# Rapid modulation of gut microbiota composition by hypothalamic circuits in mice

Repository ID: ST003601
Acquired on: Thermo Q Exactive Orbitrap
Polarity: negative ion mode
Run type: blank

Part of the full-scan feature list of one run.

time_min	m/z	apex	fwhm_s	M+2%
19.77	201.125	3.9e4	32	-
19.83	240.902	8.9e4	116	-
19.83	104.036	6.2e4	38	-
19.83	248.887	4.1e4	61	-
19.83	181.948	3.2e4	45	-
19.88	143.866	1.5e5	167	-
19.88	188.896	1.1e5	122	-
19.88	146.962	5.6e4	22	-
19.88	210.868	5.5e4	87	-
19.88	299.931	4.5e4	64	-
19.88	327.233	2.9e4	29	-
19.88	221.903	2.7e4	54	-
19.93	282.940	4.2e4	64	-
19.99	163.874	6.3e4	122	-
19.99	115.041	4.9e4	48	-
19.99	159.987	4.0e4	42	-
19.99	299.919	3.4e4	19	-
19.99	190.019	3.2e4	29	-
20.04	255.822	1.5e5	58	-
20.04	83.026	1.3e5	231	-
20.04	124.985	6.5e4	138	-
20.04	101.026	5.8e4	70	-
20.04	183.849	4.3e4	26	-
20.09	113.001	5.8e4	157	-
20.09	90.911	4.4e4	45	-
20.15	193.036	4.6e4	51	-
20.15	293.914	4.2e4	38	-
20.25	187.099	6.0e4	16	-
20.25	88.005	3.5e4	29	-
20.25	388.874	2.9e4	22	-
20.31	178.950	8.4e4	35	-
20.31	348.941	5.7e4	29	-
20.31	294.885	5.3e4	26	-
20.31	82.947	3.0e4	38	-
20.36	372.902	1.2e5	35	-
20.36	389.891	8.5e4	22	-
20.36	320.886	7.3e4	51	-
20.36	337.877	3.3e4	42	-
20.36	406.882	2.7e4	19	-
20.41	321.904	1.5e5	32	-
20.41	228.999	1.4e5	128	-
20.41	276.924	1.0e5	48	-
20.41	166.925	6.8e4	48	-
20.41	123.063	4.9e4	29	-
20.41	117.057	3.8e4	26	-
20.41	289.068	3.6e4	16	-
20.41	137.037	3.5e4	77	-
20.47	218.983	1.5e5	51	-
20.47	338.894	7.0e4	42	-
20.47	440.889	6.0e4	26	-
20.47	188.973	5.1e4	45	-
20.47	300.902	5.1e4	29	-
20.47	187.109	3.4e4	26	-
20.47	416.927	3.3e4	32	-
20.52	235.973	8.9e4	29	-
20.52	198.908	6.7e4	67	-
20.52	303.960	4.1e4	70	-
20.52	178.978	2.5e4	26	-
20.57	327.921	9.2e4	51	-
20.57	182.998	7.4e4	19	-
20.63	310.931	1.4e5	42	-
20.63	286.970	8.9e4	58	-
20.63	249.905	4.6e4	70	-
20.68	181.918	1.4e5	48	-
20.68	232.915	7.5e4	67	-
20.68	229.006	7.5e4	109	-
20.68	378.919	4.1e4	48	-
20.68	174.042	3.5e4	42	-
20.68	265.850	3.2e4	16	-
20.73	188.950	4.5e4	170	-
20.73	296.982	3.2e4	29	-
20.79	255.822	1.4e5	16	-
20.79	138.861	2.5e4	32	-
20.84	90.991	9.8e4	45	-
20.84	209.920	4.4e4	45	-
20.84	91.098	3.7e4	38	-
20.84	260.916	3.1e4	42	-
20.89	101.026	4.2e4	26	-
20.95	183.915	4.8e4	77	-
20.95	185.846	2.3e4	29	-
21.00	264.934	2.9e4	16	-
21.00	289.068	2.6e4	22	-
21.05	90.995	1.3e5	64	-
21.05	92.011	9.2e4	38	-
21.05	238.932	3.1e4	16	-
21.05	134.001	2.7e4	22	-
21.11	187.098	5.7e4	83	-
21.11	248.887	3.7e4	26	-
21.16	117.057	4.9e4	58	-
21.21	296.982	4.2e4	77	-
21.21	423.275	3.6e4	22	-
21.21	136.911	3.4e4	26	-
21.27	94.012	8.5e4	510	-
21.27	193.036	2.9e4	26	-
21.32	115.041	6.0e4	299	-
21.37	183.849	4.8e4	42	-
21.37	327.921	4.2e4	29	-
21.37	178.921	3.6e4	16	-
21.37	453.286	3.3e4	42	-
21.43	403.307	3.7e4	35	-
21.43	62.985	3.0e4	80	-
21.48	156.068	3.4e4	71	-
21.53	88.989	4.1e4	22	-
21.53	190.019	3.2e4	22	-
21.53	221.903	2.9e4	35	-
21.59	265.950	7.7e4	116	-
21.59	279.233	4.5e4	109	-
21.59	333.938	3.6e4	45	-
21.59	394.891	3.5e4	39	-
21.64	92.035	6.2e4	263	-
21.64	213.911	4.9e4	93	-
21.64	213.917	4.7e4	161	-
21.64	191.863	4.7e4	93	-
21.64	115.016	3.9e4	93	-
21.64	157.972	3.5e4	29	-
21.64	128.879	3.1e4	35	-
21.69	182.997	8.9e4	54	-
21.69	197.853	3.8e4	26	-
21.69	343.894	3.7e4	54	-
21.75	225.000	6.5e4	251	-
21.75	135.922	5.3e4	125	-
21.75	255.922	4.6e4	51	-
21.75	248.887	3.7e4	32	-
21.80	83.026	1.2e5	68	-
21.80	161.047	9.9e4	35	-
21.80	104.036	8.1e4	64	-
21.80	164.073	6.6e4	87	-
21.80	185.846	4.5e4	39	-
21.80	272.912	3.3e4	29	-
21.80	299.931	3.3e4	48	-
21.85	92.929	8.7e4	196	-
21.85	181.038	3.9e4	35	-
21.85	179.057	3.6e4	32	-
21.85	316.948	3.0e4	42	-
21.91	214.892	5.1e4	135	-
21.91	115.005	5.0e4	48	-
21.96	91.991	7.7e4	74	-
21.96	82.947	3.9e4	39	-
21.96	780.260	3.7e4	26	-
22.02	197.809	1.4e5	23	-
22.02	130.088	5.2e4	61	-
22.02	145.863	4.7e4	48	-
22.07	217.878	4.9e4	67	-
22.07	192.960	3.6e4	35	-
22.12	118.905	4.1e4	39	-
22.12	187.935	3.7e4	106	-
22.12	241.990	3.5e4	32	-
22.12	264.934	3.0e4	32	-
22.12	163.930	2.8e4	35	-
22.17	182.998	7.7e4	48	-
22.17	210.868	5.6e4	109	-
22.17	88.989	5.1e4	13	-
22.17	188.934	4.6e4	90	-
22.17	91.037	4.4e4	29	-
22.17	73.971	3.9e4	55	-
22.23	246.988	5.3e4	96	-
22.23	195.907	4.3e4	93	-
22.23	159.079	3.9e4	52	-
22.23	192.067	3.7e4	61	-
22.23	238.932	3.5e4	80	-
22.28	187.873	5.4e4	90	-
22.28	265.877	4.3e4	32	-
22.34	181.948	3.4e4	74	-
22.34	165.838	3.2e4	39	-
22.39	144.031	6.3e4	74	-
22.39	187.098	6.1e4	20	-
22.39	134.051	4.1e4	36	-
22.39	189.871	4.0e4	19	-
22.39	173.094	3.9e4	20	-
22.39	125.037	3.5e4	29	-
22.39	129.033	3.1e4	19	-
22.44	145.063	7.8e4	183	-
22.44	144.068	7.4e4	32	-
22.44	179.904	3.7e4	58	-
22.50	235.926	9.6e4	23	-
22.50	343.894	4.8e4	42	-
22.50	289.068	3.7e4	42	-
22.50	124.042	3.7e4	39	-
22.55	197.853	1.1e5	48	-
22.55	96.961	4.8e4	93	-
22.55	173.967	3.9e4	39	-
22.55	147.031	3.9e4	26	-
22.55	144.993	3.0e4	26	-
22.61	104.036	7.5e4	26	-
22.61	148.045	5.8e4	97	-
22.61	181.918	4.1e4	32	-
22.61	62.985	2.7e4	16	-
22.66	170.885	5.6e4	116	-
22.66	193.036	5.5e4	19	-
22.66	277.906	3.4e4	23	-
22.66	211.947	3.2e4	23	-
22.77	199.850	5.5e4	39	-
22.77	142.997	3.7e4	19	-
22.82	168.837	1.4e5	42	-
22.82	195.856	8.5e4	39	-
22.82	187.853	5.9e4	29	-
22.82	113.026	3.9e4	32	-
22.82	126.021	3.6e4	42	-
22.88	172.831	1.1e5	48	-
22.88	182.998	7.4e4	29	-
